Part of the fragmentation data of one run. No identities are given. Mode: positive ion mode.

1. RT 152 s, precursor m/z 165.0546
mass | Height
----- | -----
84.960 | 91
105.036 | 197
121.062 | 70
122.021 | 39
123.057 | 91
124.061 | 102
125.983 | 98
135.966 | 91
141.032 | 81
141.089 | 67
165.055 | 999

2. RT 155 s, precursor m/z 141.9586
mass | Height
----- | -----
83.050 | 874
85.007 | 472
85.027 | 583
105.034 | 416
112.988 | 347
113.963 | 999
125.020 | 333
125.094 | 610
125.985 | 555
131.982 | 333
132.012 | 236

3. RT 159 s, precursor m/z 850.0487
mass | Height
----- | -----
88.056 | 107
112.020 | 88
115.035 | 126
132.995 | 107
236.966 | 100
245.944 | 112
288.013 | 93
337.003 | 90
370.925 | 93
632.939 | 93
675.977 | 197
714.105 | 105
717.403 | 90
737.858 | 90
762.948 | 88
807.996 | 999
809.005 | 266
850.050 | 240

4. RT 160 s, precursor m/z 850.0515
mass | Height
----- | -----
175.992 | 75
227.928 | 104
229.919 | 63
243.941 | 105
247.928 | 67
342.797 | 88
406.986 | 81
414.861 | 77
434.114 | 96
489.844 | 98
610.773 | 65
675.981 | 109
734.061 | 75
755.137 | 79
807.998 | 999
808.929 | 92
809.004 | 245
850.064 | 244

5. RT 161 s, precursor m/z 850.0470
mass | Height
----- | -----
227.922 | 88
269.091 | 150
319.932 | 106
333.969 | 69
334.828 | 69
359.943 | 138
360.924 | 77
380.879 | 71
435.166 | 83
436.861 | 77
466.961 | 69
675.988 | 192
729.106 | 83
763.408 | 75
807.996 | 999
808.985 | 127
809.031 | 129
850.053 | 284

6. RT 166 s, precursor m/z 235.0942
mass | Height
----- | -----
120.998 | 96
139.002 | 65
149.042 | 83
165.007 | 107
175.980 | 96
179.016 | 69
188.998 | 93
189.040 | 100
189.947 | 165
193.004 | 79
198.935 | 127
206.133 | 148
209.041 | 190
209.116 | 124
219.099 | 117
219.215 | 121
223.047 | 86
235.095 | 999

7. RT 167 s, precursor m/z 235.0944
mass | Height
----- | -----
85.027 | 103
143.069 | 54
149.010 | 49
167.067 | 63
182.127 | 127
191.028 | 54
192.967 | 141
194.129 | 117
194.932 | 82
195.022 | 75
196.952 | 94
201.094 | 61
214.137 | 122
217.124 | 91
222.971 | 91
228.964 | 28
235.094 | 999

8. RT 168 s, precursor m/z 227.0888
mass | Height
----- | -----
82.976 | 117
109.102 | 137
111.042 | 88
128.949 | 133
131.001 | 169
135.020 | 124
143.998 | 133
146.962 | 127
147.965 | 111
167.105 | 150
169.092 | 160
180.102 | 104
184.968 | 111
190.999 | 137
204.971 | 124
211.921 | 98
221.037 | 98
227.089 | 999

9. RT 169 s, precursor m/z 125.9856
mass | Height
----- | -----
81.071 | 118
84.959 | 999
90.945 | 142
115.969 | 102
116.051 | 154
124.035 | 183

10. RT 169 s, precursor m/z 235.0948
mass | Height
----- | -----
83.086 | 113
144.996 | 107
145.090 | 101
146.992 | 101
152.066 | 129
164.985 | 82
169.946 | 139
175.113 | 95
175.994 | 101
176.012 | 104
192.894 | 104
192.998 | 208
196.000 | 110
209.032 | 88
210.968 | 98
211.984 | 101
223.043 | 82
235.096 | 999

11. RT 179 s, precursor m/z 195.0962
mass | Height
----- | -----
114.968 | 78
128.987 | 180
134.942 | 57
135.040 | 94
138.066 | 139
139.010 | 176
139.075 | 94
153.037 | 143
155.967 | 53
159.016 | 209
165.052 | 94
172.978 | 188
178.953 | 131
188.020 | 123
195.096 | 999

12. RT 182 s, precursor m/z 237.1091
mass | Height
----- | -----
82.945 | 171
107.085 | 133
128.056 | 119
150.980 | 109
152.998 | 181
169.034 | 105
187.034 | 152
190.008 | 166
206.921 | 114
234.917 | 157
237.108 | 999

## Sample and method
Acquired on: maXis 4G
Study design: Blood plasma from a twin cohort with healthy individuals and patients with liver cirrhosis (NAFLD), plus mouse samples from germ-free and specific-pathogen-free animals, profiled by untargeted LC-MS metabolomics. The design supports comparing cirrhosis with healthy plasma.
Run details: run type: blank
Study: Nobel twin study blood plasma
Repository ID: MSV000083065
